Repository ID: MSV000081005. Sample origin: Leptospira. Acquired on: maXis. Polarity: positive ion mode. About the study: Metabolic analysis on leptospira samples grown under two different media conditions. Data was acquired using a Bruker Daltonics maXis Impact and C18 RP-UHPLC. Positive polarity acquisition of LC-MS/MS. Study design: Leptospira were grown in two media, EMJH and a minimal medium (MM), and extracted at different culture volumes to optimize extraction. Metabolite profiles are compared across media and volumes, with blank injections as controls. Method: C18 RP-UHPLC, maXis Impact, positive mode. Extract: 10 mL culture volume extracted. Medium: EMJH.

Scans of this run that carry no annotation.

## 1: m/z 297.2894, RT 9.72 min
-----
[79.0578, 33]
[81.0727, 25]
[83.0875, 48]
[85.1060, 25]
[93.0709, 40]
[95.0879, 49]
[97.1031, 51]
[107.0892, 40]
[109.1039, 32]
[111.0836, 32]
[121.1052, 100]
[125.0975, 25]
[135.1239, 53]
[149.1391, 43]
[163.1514, 26]
[295.2969, 31]
-----

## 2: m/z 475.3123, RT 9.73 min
-----
[133.0912, 4]
[147.1211, 2]
[171.0183, 2]
[250.9963, 2]
[251.0561, 91]
[252.0600, 13]
[307.1208, 100]
[308.1233, 24]
[363.1845, 82]
[364.1379, 3]
[364.1889, 24]
[365.1867, 3]
[419.2483, 11]
[420.2531, 3]
[473.3187, 5]
[473.3656, 3]
[475.3127, 2]
-----

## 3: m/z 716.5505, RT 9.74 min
-----
[81.0738, 3]
[95.0891, 6]
[109.1064, 4]
[121.1064, 3]
[123.1224, 3]
[135.1232, 3]
[184.0814, 100]
[185.0835, 5]
[239.2477, 7]
[265.2632, 7]
[282.2924, 5]
[309.2930, 3]
[313.2877, 5]
[339.3044, 4]
[575.5270, 88]
[576.5294, 43]
[577.5400, 60]
[578.5450, 18]
-----

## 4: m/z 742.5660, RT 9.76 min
-----
[120.9699, 3]
[121.1064, 3]
[164.0154, 10]
[184.0815, 100]
[185.0840, 4]
[265.2654, 6]
[309.2919, 9]
[339.3043, 4]
[556.5282, 4]
[577.5424, 5]
[599.5266, 4]
[601.5422, 54]
[602.5460, 27]
[603.5558, 25]
[604.5588, 7]
[680.5276, 3]
[697.5035, 3]
[740.5553, 5]
-----

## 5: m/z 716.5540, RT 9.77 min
-----
[83.0890, 3]
[95.0896, 6]
[97.1050, 3]
[109.1062, 5]
[121.1056, 4]
[123.1225, 4]
[184.0821, 100]
[185.0857, 5]
[239.2477, 5]
[265.2633, 6]
[280.2769, 3]
[282.2932, 5]
[313.2891, 5]
[339.3067, 3]
[575.5289, 79]
[576.5317, 38]
[577.5433, 60]
[578.5472, 21]
-----

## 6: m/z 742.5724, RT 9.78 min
-----
[120.9712, 5]
[133.0933, 4]
[164.0154, 12]
[184.0823, 100]
[185.0852, 7]
[263.2491, 4]
[265.2648, 7]
[308.3095, 4]
[309.2941, 11]
[556.5328, 5]
[577.5488, 4]
[601.5443, 61]
[602.5482, 27]
[603.5582, 28]
[604.5636, 8]
[680.5264, 4]
[739.5429, 5]
[740.5478, 6]
-----

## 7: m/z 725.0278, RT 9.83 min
-----
[87.0476, 43]
[117.0973, 10]
[146.9888, 8]
[164.0152, 9]
[184.0815, 100]
[203.1380, 13]
[233.1877, 5]
[309.2931, 29]
[311.3073, 9]
[339.3419, 15]
[540.4967, 27]
[541.5004, 13]
[542.5091, 7]
[589.5418, 10]
[664.4953, 25]
[665.4984, 8]
[666.5090, 7]
[722.5456, 6]
-----

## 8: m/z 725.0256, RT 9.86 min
-----
[87.0478, 52]
[117.0948, 12]
[146.9883, 8]
[164.0167, 11]
[175.1416, 6]
[184.0824, 100]
[203.1378, 12]
[309.2946, 41]
[310.3002, 7]
[311.3057, 8]
[339.3406, 17]
[540.4990, 29]
[541.5031, 9]
[589.5475, 11]
[664.4990, 22]
[665.4996, 9]
[666.5098, 6]
[722.5147, 8]
-----

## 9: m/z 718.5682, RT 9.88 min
-----
[95.0896, 4]
[109.1063, 4]
[123.1223, 2]
[135.1240, 3]
[184.0821, 46]
[185.0850, 2]
[239.2489, 7]
[247.2517, 2]
[265.2663, 6]
[282.2910, 6]
[309.2928, 3]
[313.2867, 4]
[339.3038, 4]
[575.5286, 27]
[576.5333, 12]
[577.5440, 100]
[578.5471, 44]
[579.5485, 9]
-----

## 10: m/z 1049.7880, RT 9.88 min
-----
[133.0931, 5]
[177.1202, 2]
[283.2755, 4]
[291.2819, 2]
[307.2800, 3]
[309.2934, 67]
[310.2964, 24]
[311.2996, 4]
[323.2737, 4]
[353.3189, 2]
[577.5458, 1]
[1045.7441, 2]
[1045.8440, 3]
[1046.2479, 2]
[1046.7343, 2]
[1046.8442, 4]
[1047.2672, 1]
[1049.7908, 100]
-----

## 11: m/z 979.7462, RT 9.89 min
-----
[89.0651, 2]
[133.0927, 7]
[175.1045, 2]
[177.1212, 3]
[283.2762, 30]
[284.2816, 10]
[307.2778, 3]
[308.2826, 2]
[309.2935, 44]
[310.2977, 14]
[311.3047, 5]
[321.2623, 2]
[323.2683, 4]
[393.2240, 2]
[976.7976, 2]
[977.7054, 4]
[978.1728, 2]
[979.7458, 100]
-----

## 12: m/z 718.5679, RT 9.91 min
-----
[83.0894, 2]
[95.0896, 4]
[97.1054, 2]
[109.1063, 3]
[123.1228, 2]
[135.1236, 2]
[184.0821, 24]
[239.2481, 6]
[265.2658, 6]
[282.2917, 5]
[309.2930, 2]
[313.2881, 4]
[339.3050, 3]
[575.5281, 13]
[576.5323, 5]
[577.5443, 100]
[578.5479, 44]
[579.5521, 10]
-----

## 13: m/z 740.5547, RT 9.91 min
-----
[120.9720, 35]
[164.0166, 100]
[184.0825, 82]
[265.2634, 8]
[283.2748, 10]
[309.2941, 30]
[311.3083, 10]
[577.5434, 51]
[578.5477, 22]
[599.5266, 43]
[600.5273, 16]
[601.5441, 43]
[602.5456, 16]
[603.5604, 34]
[697.5068, 36]
[698.5107, 17]
[738.5372, 14]
[740.5513, 65]
-----

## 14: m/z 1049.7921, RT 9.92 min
-----
[133.0924, 3]
[177.1196, 2]
[265.2662, 2]
[283.2769, 2]
[307.2796, 2]
[309.2935, 76]
[310.2960, 27]
[311.3032, 5]
[321.2583, 1]
[323.2754, 3]
[353.3237, 1]
[577.5463, 2]
[1045.7466, 2]
[1045.8451, 3]
[1046.7585, 2]
[1046.8505, 3]
[1047.2360, 2]
[1049.7922, 100]
-----

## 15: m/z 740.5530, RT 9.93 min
-----
[120.9715, 45]
[164.0163, 100]
[184.0822, 63]
[265.2662, 10]
[283.2754, 10]
[309.2942, 24]
[311.3051, 10]
[415.2414, 7]
[577.5442, 52]
[578.5474, 21]
[599.5263, 41]
[600.5317, 20]
[601.5439, 33]
[602.5474, 10]
[603.5606, 31]
[697.5095, 37]
[698.5120, 18]
[740.5515, 56]
-----

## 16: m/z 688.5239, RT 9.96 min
-----
[109.1069, 6]
[133.0933, 6]
[135.1244, 6]
[184.0823, 38]
[237.2331, 9]
[239.2477, 5]
[280.2787, 7]
[309.2928, 35]
[311.2717, 7]
[311.3084, 14]
[547.4961, 100]
[548.4995, 43]
[549.5104, 19]
[550.5151, 6]
[551.5270, 37]
[552.5371, 6]
[685.4795, 9]
[686.4962, 6]
-----

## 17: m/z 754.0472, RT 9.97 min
-----
[87.0478, 36]
[89.0634, 4]
[117.0966, 7]
[123.1243, 4]
[133.0930, 4]
[175.1431, 4]
[177.1231, 4]
[184.0824, 100]
[185.0853, 5]
[203.1380, 11]
[233.1851, 5]
[265.2656, 6]
[283.2783, 6]
[309.2929, 75]
[310.2975, 15]
[311.3096, 75]
[312.3127, 11]
[751.5563, 5]
-----

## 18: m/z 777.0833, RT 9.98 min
-----
[89.0635, 6]
[131.0753, 4]
[133.0914, 12]
[177.1208, 4]
[184.0824, 57]
[185.0886, 4]
[265.2672, 4]
[283.2758, 5]
[307.2783, 4]
[309.2941, 99]
[310.2976, 21]
[311.3091, 100]
[312.3134, 24]
[313.3168, 4]
[774.5637, 7]
[775.5231, 4]
[775.5809, 4]
[777.0864, 5]
-----

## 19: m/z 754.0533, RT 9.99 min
-----
[87.0481, 53]
[117.0968, 9]
[133.0929, 10]
[145.0945, 7]
[146.9901, 7]
[175.1427, 11]
[184.0827, 100]
[185.0849, 6]
[203.1377, 18]
[261.1839, 7]
[265.2655, 7]
[283.2773, 7]
[309.2953, 99]
[310.2991, 17]
[311.3102, 94]
[312.3141, 18]
[751.5518, 6]
[752.5506, 6]
-----

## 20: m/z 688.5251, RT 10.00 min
-----
[109.1057, 6]
[133.0921, 6]
[184.0829, 41]
[237.2313, 11]
[239.2479, 6]
[280.2768, 7]
[283.2746, 8]
[309.2948, 31]
[311.2745, 6]
[311.3087, 16]
[339.3427, 8]
[547.4980, 100]
[548.5024, 52]
[549.5113, 21]
[551.5285, 44]
[552.5332, 9]
[685.4837, 10]
[686.4988, 7]
-----

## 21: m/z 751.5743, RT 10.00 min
-----
[87.0490, 48]
[117.0967, 8]
[133.0934, 11]
[145.0930, 5]
[175.1417, 6]
[177.1210, 4]
[184.0828, 36]
[203.1376, 15]
[233.1846, 4]
[261.1812, 4]
[309.2948, 94]
[310.2979, 22]
[311.3101, 100]
[312.3130, 17]
[691.5004, 4]
[748.5169, 5]
[749.5075, 5]
[751.5701, 5]
-----

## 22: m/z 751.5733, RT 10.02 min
-----
[87.0482, 42]
[89.0640, 5]
[117.0978, 6]
[133.0932, 10]
[145.0918, 5]
[175.1444, 6]
[184.0824, 29]
[203.1370, 7]
[233.1879, 4]
[283.2795, 3]
[309.2953, 100]
[310.2996, 22]
[311.3105, 92]
[312.3143, 29]
[339.3430, 4]
[748.5333, 7]
[749.5379, 5]
[751.5672, 5]
-----

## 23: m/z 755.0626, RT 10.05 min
-----
[87.0484, 19]
[89.0631, 3]
[133.0938, 8]
[175.1414, 4]
[177.1199, 4]
[184.0822, 100]
[185.0880, 4]
[203.1382, 5]
[283.2764, 5]
[309.2940, 88]
[310.2983, 20]
[311.3091, 95]
[312.3128, 21]
[751.5293, 3]
[752.5663, 5]
[753.0858, 3]
[753.5337, 3]
[755.0655, 3]
-----

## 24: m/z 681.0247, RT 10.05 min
-----
[111.1214, 5]
[177.1189, 5]
[184.0824, 18]
[283.2702, 4]
[297.2868, 7]
[307.2810, 9]
[309.2930, 100]
[310.2954, 22]
[311.3085, 12]
[321.2580, 4]
[339.3418, 63]
[340.3463, 14]
[521.4836, 7]
[677.4425, 24]
[678.4426, 10]
[679.0081, 5]
[679.4305, 6]
[679.4959, 15]
-----

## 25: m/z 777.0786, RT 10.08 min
-----
[87.0488, 4]
[89.0619, 3]
[133.0917, 11]
[155.0772, 3]
[177.1210, 6]
[184.0827, 28]
[265.2694, 3]
[283.2767, 5]
[307.2780, 4]
[309.2940, 100]
[310.2964, 25]
[311.3091, 97]
[312.3149, 23]
[313.3160, 5]
[597.5103, 4]
[774.5368, 5]
[774.6006, 4]
[775.0946, 3]
-----

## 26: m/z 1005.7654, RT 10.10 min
-----
[89.0632, 3]
[133.0913, 4]
[177.1209, 2]
[283.2773, 4]
[307.2781, 2]
[309.2935, 56]
[310.2972, 21]
[311.3076, 4]
[323.2729, 3]
[339.3426, 2]
[353.3222, 1]
[577.5417, 2]
[1001.7181, 2]
[1001.8031, 2]
[1002.2156, 2]
[1002.8116, 2]
[1003.2230, 2]
[1005.7657, 100]
-----

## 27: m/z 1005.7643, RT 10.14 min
-----
[89.0641, 2]
[133.0930, 4]
[265.2678, 1]
[283.2773, 2]
[309.2939, 59]
[310.2978, 19]
[311.3048, 4]
[323.2721, 4]
[353.3245, 2]
[578.5551, 1]
[1001.7109, 2]
[1001.8184, 2]
[1002.2133, 3]
[1002.7241, 2]
[1002.8204, 2]
[1003.2296, 2]
[1003.7014, 1]
[1005.7667, 100]
-----

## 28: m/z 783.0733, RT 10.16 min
-----
[87.0482, 28]
[117.0967, 6]
[133.0929, 7]
[146.9879, 5]
[175.1423, 5]
[184.0829, 100]
[185.0841, 4]
[203.1371, 12]
[233.1856, 3]
[261.1826, 4]
[309.2930, 22]
[311.3069, 10]
[597.5141, 4]
[721.5114, 6]
[779.5551, 31]
[780.0587, 38]
[780.5660, 26]
[781.0652, 6]
-----

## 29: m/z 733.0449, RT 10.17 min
-----
[89.0639, 6]
[133.0934, 9]
[164.0169, 5]
[184.0827, 85]
[277.2313, 6]
[283.2744, 5]
[309.2934, 100]
[310.2982, 20]
[311.3105, 85]
[312.3149, 18]
[589.5190, 14]
[589.5374, 14]
[590.5137, 7]
[591.5547, 8]
[729.5196, 9]
[730.0535, 8]
[730.5402, 13]
[731.5432, 6]
-----

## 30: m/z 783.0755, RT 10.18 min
-----
[87.0484, 25]
[133.0941, 5]
[146.9887, 3]
[177.1220, 5]
[184.0826, 100]
[185.0865, 5]
[200.1322, 3]
[203.1394, 7]
[261.1829, 4]
[309.2948, 20]
[310.3000, 4]
[311.3101, 7]
[721.5179, 4]
[779.5566, 24]
[780.0605, 31]
[780.5693, 19]
[781.0685, 8]
[781.5709, 7]
-----

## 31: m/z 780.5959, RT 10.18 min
-----
[87.0487, 50]
[117.0960, 9]
[133.0927, 20]
[146.9902, 14]
[177.1207, 10]
[184.0827, 85]
[203.1378, 13]
[261.1831, 8]
[283.2776, 9]
[309.2946, 100]
[310.2968, 23]
[311.3104, 95]
[312.3134, 27]
[597.5165, 9]
[721.5172, 14]
[777.6553, 11]
[778.5364, 10]
[779.0386, 9]
-----

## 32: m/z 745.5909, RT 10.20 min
-----
[95.0904, 3]
[120.9734, 2]
[135.1236, 4]
[164.0158, 5]
[184.0825, 15]
[247.2546, 4]
[265.2668, 11]
[308.3104, 6]
[309.2956, 5]
[311.3098, 5]
[339.3069, 6]
[601.5411, 4]
[603.5626, 100]
[604.5676, 34]
[605.5670, 8]
[742.4268, 3]
[742.5605, 4]
[743.6113, 8]
-----

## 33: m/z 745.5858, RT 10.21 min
-----
[120.9721, 3]
[121.1065, 3]
[135.1236, 4]
[164.0161, 4]
[184.0833, 9]
[247.2549, 3]
[265.2657, 12]
[283.2781, 3]
[308.3118, 5]
[309.2944, 7]
[311.3117, 7]
[339.3066, 6]
[601.5406, 4]
[603.5630, 100]
[604.5668, 36]
[605.5687, 9]
[742.5627, 3]
[743.6171, 11]
-----

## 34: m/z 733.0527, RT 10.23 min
-----
[87.0484, 3]
[89.0632, 4]
[95.0899, 4]
[99.0495, 3]
[133.0930, 6]
[177.1221, 4]
[184.0829, 32]
[185.0868, 4]
[277.2289, 3]
[283.2784, 6]
[309.2946, 100]
[310.2980, 20]
[311.3103, 87]
[312.3150, 22]
[589.5150, 10]
[590.5212, 4]
[729.5428, 4]
[730.5599, 3]
-----

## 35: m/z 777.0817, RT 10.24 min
-----
[87.0485, 5]
[89.0641, 3]
[99.0501, 3]
[133.0933, 5]
[155.0771, 3]
[177.1183, 2]
[184.0830, 10]
[223.0738, 3]
[299.0758, 4]
[309.2942, 100]
[310.2985, 23]
[311.3106, 94]
[312.3149, 22]
[313.3137, 4]
[355.0873, 7]
[359.0479, 3]
[371.1191, 2]
[777.0760, 5]
-----

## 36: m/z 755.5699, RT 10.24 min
-----
[87.0489, 4]
[89.0644, 2]
[95.0892, 3]
[109.1063, 3]
[133.0930, 5]
[155.0797, 4]
[177.1229, 4]
[184.0829, 100]
[185.0867, 6]
[265.2626, 3]
[283.2759, 4]
[309.2944, 93]
[310.2983, 22]
[311.3099, 99]
[312.3134, 20]
[313.3176, 5]
[752.5781, 3]
[755.5743, 4]
-----

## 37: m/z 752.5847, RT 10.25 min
-----
[87.0489, 4]
[89.0637, 3]
[99.0481, 2]
[111.0482, 3]
[123.1226, 2]
[133.0926, 4]
[177.1245, 3]
[184.0834, 21]
[265.2659, 2]
[283.2788, 2]
[309.2948, 100]
[310.2998, 22]
[311.3109, 97]
[312.3143, 18]
[313.3172, 3]
[337.3301, 2]
[749.0493, 2]
[749.5387, 4]
-----

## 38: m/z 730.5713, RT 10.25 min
-----
[89.0646, 6]
[95.0900, 3]
[133.0927, 3]
[184.0832, 36]
[265.2656, 4]
[277.2336, 4]
[283.2799, 3]
[309.2954, 100]
[310.2968, 24]
[311.3104, 94]
[312.3131, 21]
[333.2581, 3]
[339.3417, 8]
[589.5107, 10]
[590.5159, 3]
[727.5174, 6]
[728.0161, 4]
[728.5269, 3]
-----

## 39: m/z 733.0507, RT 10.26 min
-----
[87.0493, 4]
[89.0640, 4]
[95.0893, 3]
[133.0935, 6]
[164.0167, 4]
[177.1213, 3]
[184.0832, 21]
[283.2801, 6]
[309.2947, 88]
[310.2998, 21]
[311.3108, 100]
[312.3136, 19]
[313.3168, 4]
[589.5106, 7]
[590.5067, 4]
[729.5459, 3]
[730.0511, 3]
[730.5554, 3]
-----

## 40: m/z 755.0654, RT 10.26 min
-----
[87.0490, 4]
[89.0642, 4]
[97.1065, 3]
[133.0924, 4]
[135.1242, 2]
[177.1227, 3]
[184.0835, 62]
[185.0860, 4]
[265.2697, 4]
[283.2797, 4]
[309.2949, 94]
[310.2983, 22]
[311.3109, 100]
[312.3142, 21]
[313.3179, 4]
[337.3270, 2]
[752.5461, 2]
[753.5447, 2]
-----

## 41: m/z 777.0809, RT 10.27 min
-----
[87.0478, 3]
[89.0644, 2]
[99.0493, 2]
[109.1062, 2]
[111.0492, 2]
[129.0621, 2]
[133.0928, 5]
[177.1221, 2]
[184.0830, 5]
[265.2657, 3]
[309.2947, 93]
[310.2983, 23]
[311.3109, 100]
[312.3136, 27]
[313.3156, 4]
[774.6003, 2]
[775.1072, 2]
[777.0825, 4]
-----

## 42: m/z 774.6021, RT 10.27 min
-----
[87.0482, 3]
[89.0638, 4]
[99.0486, 2]
[109.1079, 2]
[133.0929, 6]
[155.0775, 2]
[184.0832, 8]
[265.2673, 3]
[283.2789, 3]
[309.2951, 96]
[310.2993, 19]
[311.3109, 100]
[312.3151, 24]
[313.3182, 4]
[771.0499, 3]
[771.5603, 3]
[772.5589, 2]
[774.5993, 2]
-----

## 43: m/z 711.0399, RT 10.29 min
-----
[95.0898, 4]
[97.1041, 3]
[99.0507, 3]
[109.1052, 5]
[133.0925, 7]
[135.1230, 3]
[164.0168, 5]
[283.2806, 6]
[309.2950, 100]
[310.2989, 26]
[311.3124, 91]
[312.3149, 23]
[573.5155, 31]
[574.5169, 9]
[707.5339, 14]
[708.0452, 14]
[708.5428, 10]
[709.0422, 3]
-----

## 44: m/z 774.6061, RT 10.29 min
-----
[87.0485, 2]
[89.0647, 3]
[95.0910, 2]
[133.0929, 5]
[155.0791, 2]
[177.1204, 3]
[184.0841, 8]
[247.2579, 2]
[283.2767, 2]
[309.2952, 100]
[310.2985, 23]
[311.3114, 100]
[312.3155, 22]
[313.3188, 2]
[771.0521, 5]
[771.5696, 3]
[772.5903, 2]
[774.6152, 2]
-----

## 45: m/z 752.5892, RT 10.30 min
-----
[87.0498, 3]
[89.0632, 2]
[95.0884, 3]
[133.0921, 4]
[177.1222, 2]
[184.0834, 9]
[265.2687, 3]
[283.2786, 3]
[309.2956, 83]
[310.3002, 19]
[311.3107, 100]
[312.3146, 20]
[313.3207, 3]
[337.3287, 2]
[353.3242, 1]
[749.0417, 3]
[749.5411, 4]
[750.0461, 2]
-----

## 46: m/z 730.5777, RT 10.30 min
-----
[95.0890, 4]
[99.0488, 3]
[109.1059, 3]
[133.0935, 4]
[184.0825, 24]
[265.2683, 3]
[283.2756, 4]
[309.2955, 96]
[310.3003, 23]
[311.3105, 100]
[312.3148, 25]
[313.3187, 3]
[339.3460, 4]
[589.5095, 5]
[727.0244, 3]
[727.5280, 7]
[728.0026, 3]
[728.5181, 3]
-----

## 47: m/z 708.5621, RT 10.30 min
-----
[97.1069, 3]
[133.0939, 4]
[177.1213, 3]
[184.0826, 6]
[265.2667, 4]
[283.2798, 9]
[309.2953, 100]
[310.2978, 23]
[311.3115, 93]
[312.3143, 20]
[313.3191, 5]
[339.3435, 17]
[340.3476, 5]
[573.5134, 3]
[704.9988, 3]
[705.5199, 3]
[706.0083, 3]
[706.5381, 3]
-----

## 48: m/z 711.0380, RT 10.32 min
-----
[83.0898, 3]
[95.0907, 5]
[109.1072, 3]
[121.1075, 3]
[133.0941, 6]
[184.0855, 3]
[283.2799, 5]
[309.2959, 97]
[310.3000, 23]
[311.3113, 100]
[312.3143, 24]
[313.3150, 3]
[573.5169, 23]
[574.5189, 6]
[707.5375, 19]
[708.0375, 15]
[708.5399, 9]
[709.0351, 3]
-----

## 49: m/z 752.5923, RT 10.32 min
-----
[87.0498, 2]
[89.0640, 2]
[97.1067, 2]
[109.1071, 2]
[133.0946, 3]
[184.0845, 6]
[265.2668, 3]
[267.2817, 2]
[283.2773, 3]
[309.2956, 89]
[310.2990, 21]
[311.3112, 100]
[312.3147, 26]
[313.3176, 4]
[337.3290, 2]
[749.0376, 3]
[749.5411, 3]
[750.0472, 2]
-----

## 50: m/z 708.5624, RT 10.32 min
-----
[89.0642, 4]
[95.0908, 4]
[109.1058, 4]
[133.0917, 3]
[135.1239, 3]
[177.1234, 3]
[184.0844, 6]
[265.2685, 3]
[267.2796, 2]
[283.2785, 4]
[309.2953, 100]
[310.2983, 21]
[311.3111, 93]
[312.3153, 22]
[339.3444, 16]
[340.3474, 4]
[705.0038, 5]
[705.5121, 4]
-----

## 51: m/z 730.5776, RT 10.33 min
-----
[95.0904, 3]
[109.1070, 3]
[133.0936, 4]
[184.0831, 21]
[265.2668, 3]
[283.2787, 5]
[309.2952, 95]
[310.3002, 20]
[311.3110, 100]
[312.3151, 24]
[313.3217, 3]
[339.3451, 2]
[589.5132, 3]
[589.5538, 3]
[727.0266, 4]
[727.5224, 6]
[728.0211, 4]
[728.5181, 3]
-----

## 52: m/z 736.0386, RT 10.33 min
-----
[120.9725, 19]
[133.0930, 5]
[164.0171, 49]
[184.0824, 10]
[265.2671, 5]
[283.2779, 7]
[309.2958, 91]
[310.2986, 19]
[311.3117, 100]
[312.3142, 23]
[415.2445, 5]
[577.5496, 32]
[578.5546, 6]
[599.5312, 28]
[600.5333, 6]
[697.5160, 25]
[734.5191, 5]
[736.0334, 69]
-----

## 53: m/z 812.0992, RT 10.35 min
-----
[87.0480, 100]
[117.0964, 18]
[133.0931, 15]
[145.0938, 8]
[175.1434, 19]
[184.0833, 98]
[200.1341, 8]
[203.1388, 31]
[233.1875, 6]
[261.1840, 12]
[309.2967, 54]
[310.2987, 13]
[311.3131, 10]
[337.3290, 23]
[339.3373, 9]
[808.6285, 7]
[809.6268, 10]
[812.0971, 8]
-----

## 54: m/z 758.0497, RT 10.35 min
-----
[95.0903, 2]
[133.0938, 4]
[184.0830, 60]
[185.0876, 4]
[265.2657, 2]
[283.2777, 2]
[309.2958, 87]
[310.2995, 20]
[311.3114, 100]
[312.3146, 20]
[313.3189, 3]
[337.3282, 3]
[415.2379, 2]
[755.0681, 5]
[755.5725, 8]
[756.0649, 2]
[756.5389, 4]
[758.0492, 53]
-----

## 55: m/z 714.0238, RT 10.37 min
-----
[95.0910, 3]
[109.1078, 3]
[239.2512, 6]
[247.2559, 2]
[265.2675, 6]
[282.2943, 4]
[283.2795, 3]
[309.2967, 14]
[310.2999, 4]
[311.3122, 20]
[312.3165, 4]
[313.2900, 4]
[339.3056, 2]
[573.5173, 7]
[574.5228, 3]
[577.5491, 100]
[578.5518, 16]
[714.0205, 13]
-----

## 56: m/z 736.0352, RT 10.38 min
-----
[120.9715, 15]
[164.0178, 45]
[184.0847, 7]
[265.2678, 6]
[283.2795, 5]
[309.2961, 98]
[310.2997, 24]
[311.3120, 100]
[312.3156, 25]
[577.5499, 32]
[578.5488, 5]
[599.5322, 26]
[600.5357, 4]
[697.5106, 20]
[733.5294, 11]
[734.0310, 11]
[734.5283, 6]
[736.0345, 64]
-----

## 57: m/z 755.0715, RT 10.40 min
-----
[87.0475, 2]
[89.0636, 3]
[95.0923, 2]
[129.0627, 2]
[133.0933, 5]
[135.1259, 2]
[155.0789, 2]
[177.1218, 2]
[184.0834, 19]
[265.2686, 2]
[267.2830, 2]
[309.2963, 86]
[310.2998, 25]
[311.3116, 100]
[312.3153, 26]
[313.3185, 3]
[353.3238, 1]
[755.0748, 3]
-----

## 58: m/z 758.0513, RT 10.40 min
-----
[95.0899, 2]
[99.0491, 2]
[109.1069, 2]
[133.0940, 3]
[184.0838, 52]
[185.0879, 2]
[265.2689, 4]
[309.2965, 95]
[310.2996, 21]
[311.3117, 100]
[312.3160, 21]
[313.3180, 3]
[337.3293, 3]
[755.0694, 6]
[755.5710, 5]
[756.0692, 4]
[756.5352, 5]
[758.0502, 62]
-----

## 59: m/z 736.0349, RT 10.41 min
-----
[95.0904, 4]
[120.9728, 14]
[164.0181, 31]
[184.0837, 7]
[265.2682, 4]
[309.2968, 91]
[310.3004, 19]
[311.3120, 100]
[312.3181, 24]
[577.5517, 23]
[578.5522, 5]
[599.5357, 21]
[600.5403, 4]
[697.5151, 12]
[733.5347, 14]
[734.0299, 13]
[734.5312, 9]
[736.0381, 68]
-----

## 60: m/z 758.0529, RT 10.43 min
-----
[99.0501, 2]
[121.1075, 2]
[123.1234, 2]
[184.0842, 51]
[185.0874, 3]
[267.2830, 2]
[309.2974, 93]
[310.3000, 18]
[311.3125, 100]
[312.3152, 25]
[313.3165, 4]
[337.3287, 4]
[339.3438, 2]
[755.0707, 4]
[755.5748, 5]
[756.0786, 3]
[756.5368, 6]
[758.0518, 66]
-----

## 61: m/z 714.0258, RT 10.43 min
-----
[95.0903, 4]
[109.1077, 4]
[123.1250, 2]
[239.2500, 6]
[247.2553, 2]
[265.2680, 7]
[282.2950, 5]
[309.2975, 26]
[310.3013, 6]
[311.3127, 23]
[312.3143, 5]
[313.2911, 3]
[339.3079, 3]
[573.5173, 7]
[574.5234, 4]
[577.5502, 100]
[578.5526, 16]
[714.0201, 20]
-----

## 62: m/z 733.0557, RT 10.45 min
-----
[87.0490, 2]
[89.0651, 3]
[95.0896, 2]
[97.1052, 2]
[109.1078, 2]
[133.0943, 4]
[177.1252, 2]
[184.0839, 4]
[265.2677, 3]
[267.2825, 2]
[283.2795, 2]
[309.2969, 100]
[310.3007, 24]
[311.3125, 100]
[312.3156, 26]
[313.3187, 3]
[337.3302, 2]
[733.0566, 3]
-----

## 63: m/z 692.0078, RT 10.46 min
-----
[95.0903, 4]
[123.1238, 4]
[184.0845, 13]
[265.2671, 4]
[267.2840, 4]
[283.2792, 21]
[309.2971, 87]
[310.2998, 15]
[311.3123, 92]
[312.3174, 22]
[313.2915, 4]
[547.5032, 8]
[548.5070, 6]
[551.5331, 22]
[552.5337, 7]
[689.4930, 6]
[690.4882, 11]
[692.0086, 100]
-----

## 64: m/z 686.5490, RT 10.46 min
-----
[81.0747, 4]
[95.0917, 6]
[97.1077, 5]
[111.0505, 3]
[133.0940, 8]
[184.0842, 5]
[283.2797, 6]
[309.2957, 95]
[310.3000, 24]
[311.3126, 100]
[312.3169, 32]
[313.3174, 4]
[339.3465, 5]
[547.5029, 15]
[548.5131, 5]
[683.4966, 9]
[683.9959, 4]
[684.5089, 4]
-----

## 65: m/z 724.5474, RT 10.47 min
-----
[87.0494, 6]
[133.0954, 4]
[184.0827, 4]
[283.2802, 14]
[309.2968, 100]
[310.3015, 21]
[311.3119, 87]
[312.3170, 23]
[337.3292, 24]
[338.3312, 7]
[339.3478, 7]
[578.5444, 4]
[579.5585, 8]
[580.5602, 16]
[721.5391, 7]
[722.5305, 13]
[723.0254, 12]
[724.5384, 6]
-----

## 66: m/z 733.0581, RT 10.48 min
-----
[89.0647, 3]
[109.1084, 2]
[111.0494, 1]
[133.0941, 5]
[135.1240, 2]
[155.0789, 2]
[177.1243, 2]
[184.0841, 4]
[247.2579, 1]
[265.2669, 2]
[267.2844, 2]
[283.2797, 2]
[309.2974, 90]
[310.3005, 22]
[311.3131, 100]
[312.3172, 24]
[313.3221, 3]
[733.0614, 2]
-----

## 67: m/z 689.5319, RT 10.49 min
-----
[89.0641, 3]
[121.1077, 3]
[133.0934, 4]
[184.0834, 5]
[239.2517, 3]
[283.2788, 8]
[309.2976, 82]
[310.3013, 18]
[311.3126, 100]
[312.3181, 22]
[313.3167, 4]
[547.5051, 13]
[548.5048, 3]
[551.5355, 10]
[552.5431, 3]
[686.0265, 9]
[686.5285, 15]
[687.5363, 3]
-----

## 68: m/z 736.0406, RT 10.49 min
-----
[95.0906, 3]
[120.9729, 4]
[133.0936, 3]
[164.0187, 13]
[265.2677, 3]
[267.2858, 2]
[309.2977, 83]
[310.3012, 21]
[311.3128, 100]
[312.3154, 23]
[313.3180, 3]
[577.5490, 9]
[599.5342, 8]
[697.5137, 5]
[733.0615, 4]
[733.5527, 5]
[734.0478, 2]
[736.0395, 69]
-----

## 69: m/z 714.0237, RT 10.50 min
-----
[95.0911, 3]
[109.1071, 3]
[239.2495, 6]
[247.2569, 3]
[265.2687, 8]
[282.2967, 5]
[283.2804, 2]
[309.2972, 42]
[310.3005, 9]
[311.3128, 45]
[312.3161, 10]
[313.2922, 2]
[339.3071, 3]
[573.5188, 6]
[574.5231, 3]
[577.5510, 100]
[578.5558, 17]
[714.0233, 37]
-----

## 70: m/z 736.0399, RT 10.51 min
-----
[95.0911, 3]
[120.9732, 5]
[164.0183, 14]
[265.2671, 4]
[309.2972, 91]
[310.3005, 20]
[311.3129, 100]
[312.3163, 22]
[313.3205, 3]
[337.3288, 2]
[577.5510, 8]
[599.5334, 9]
[697.5168, 5]
[733.0574, 4]
[733.5530, 5]
[734.0500, 3]
[734.5338, 2]
[736.0380, 77]
-----

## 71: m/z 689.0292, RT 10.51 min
-----
[121.1087, 3]
[123.1238, 3]
[133.0933, 7]
[184.0861, 5]
[265.2693, 4]
[283.2798, 7]
[309.2973, 86]
[310.3000, 22]
[311.3135, 100]
[312.3165, 21]
[547.5067, 10]
[548.5077, 3]
[551.5349, 8]
[685.5264, 22]
[686.0291, 17]
[686.5262, 13]
[687.0354, 3]
[687.5209, 3]
-----

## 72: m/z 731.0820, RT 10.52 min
-----
[87.0487, 1]
[89.0652, 2]
[95.0909, 2]
[97.1074, 1]
[99.0502, 2]
[111.0493, 1]
[133.0943, 4]
[155.0795, 1]
[177.1252, 2]
[184.0843, 4]
[265.2684, 3]
[309.2976, 87]
[310.3007, 16]
[311.3132, 100]
[312.3159, 19]
[313.3213, 2]
[727.5284, 3]
[729.5197, 2]
-----

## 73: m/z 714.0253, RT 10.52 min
-----
[95.0913, 5]
[109.1082, 4]
[121.1081, 3]
[135.1257, 3]
[239.2516, 4]
[265.2696, 7]
[282.2950, 5]
[283.2814, 4]
[309.2980, 56]
[310.3005, 14]
[311.3130, 63]
[312.3166, 15]
[313.2939, 3]
[573.5222, 6]
[574.5215, 3]
[577.5525, 100]
[578.5554, 16]
[714.0244, 51]
-----

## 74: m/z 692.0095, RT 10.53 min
-----
[95.0906, 5]
[97.1082, 4]
[109.1079, 4]
[184.0839, 7]
[283.2807, 11]
[309.2978, 95]
[310.3017, 25]
[311.3145, 100]
[312.3189, 23]
[337.3299, 4]
[547.5016, 4]
[548.5098, 4]
[549.5129, 3]
[551.5357, 15]
[552.5427, 8]
[689.4836, 9]
[690.4927, 4]
[692.0106, 87]
-----
